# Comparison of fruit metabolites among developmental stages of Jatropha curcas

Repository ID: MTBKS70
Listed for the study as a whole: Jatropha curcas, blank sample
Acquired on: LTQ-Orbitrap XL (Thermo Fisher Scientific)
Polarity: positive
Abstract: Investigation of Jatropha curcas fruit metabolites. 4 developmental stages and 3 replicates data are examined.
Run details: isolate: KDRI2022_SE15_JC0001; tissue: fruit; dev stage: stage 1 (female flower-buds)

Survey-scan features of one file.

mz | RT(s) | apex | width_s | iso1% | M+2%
395.191 | 1232 | 9.4e4 | 8 | - | -
806.402 | 1232 | 7.1e4 | 7 | - | -
449.092 | 1233 | 2.5e5 | 13 | 28 | -
360.213 | 1233 | 6.4e4 | 8 | - | -
449.065 | 1233 | 6.3e4 | 10 | - | -
374.229 | 1233 | 6.1e4 | 8 | - | -
449.052 | 1233 | 6.0e4 | 12 | - | -
1345.311 | 1235 | 3.8e5 | 8 | 74 | 29
921.167 | 1235 | 1.8e5 | 11 | 46 | -
897.209 | 1235 | 1.8e5 | 11 | 55 | 15
332.218 | 1235 | 5.9e4 | 10 | - | -
329.064 | 1237 | 1.6e5 | 11 | 19 | -
426.189 | 1237 | 9.8e4 | 8 | - | -
919.192 | 1237 | 9.5e4 | 10 | 44 | -
1034.466 | 1237 | 8.2e4 | 15 | 114 | -
1369.268 | 1237 | 7.2e4 | 8 | 66 | -
185.117 | 1237 | 6.3e4 | 53 | - | -
450.095 | 1237 | 5.9e4 | 13 | - | -
468.081 | 1238 | 1.3e5 | 13 | 45 | -
471.090 | 1238 | 1.2e5 | 17 | 24 | -
383.066 | 1238 | 7.4e4 | 11 | 31 | 16
519.071 | 1238 | 7.0e4 | 13 | 27 | -
449.146 | 1238 | 6.3e4 | 12 | - | -
264.544 | 1240 | 1.1e5 | 18 | 31 | -
272.530 | 1240 | 6.3e4 | 18 | - | -
959.101 | 1241 | 2.0e5 | 10 | 46 | 9
1146.149 | 1241 | 1.6e5 | 10 | 49 | 22
567.171 | 1241 | 1.1e5 | 10 | 24 | -
731.161 | 1243 | 4.2e5 | 10 | 40 | -
1122.127 | 1245 | 3.4e5 | 14 | 55 | 17
785.073 | 1245 | 8.4e4 | 16 | 28 | -
695.312 | 1245 | 6.6e4 | 7 | - | -
177.034 | 1247 | 2.6e5 | 58 | - | -
970.116 | 1247 | 1.4e5 | 16 | 45 | 14
1155.101 | 1247 | 6.8e4 | 9 | - | -
434.202 | 1249 | 1.8e5 | 9 | 18 | -
565.155 | 1249 | 1.7e5 | 10 | 24 | -
520.333 | 1249 | 8.5e4 | 9 | - | -
438.085 | 1249 | 6.6e4 | 7 | - | -
326.181 | 1250 | 1.9e5 | 9 | - | -
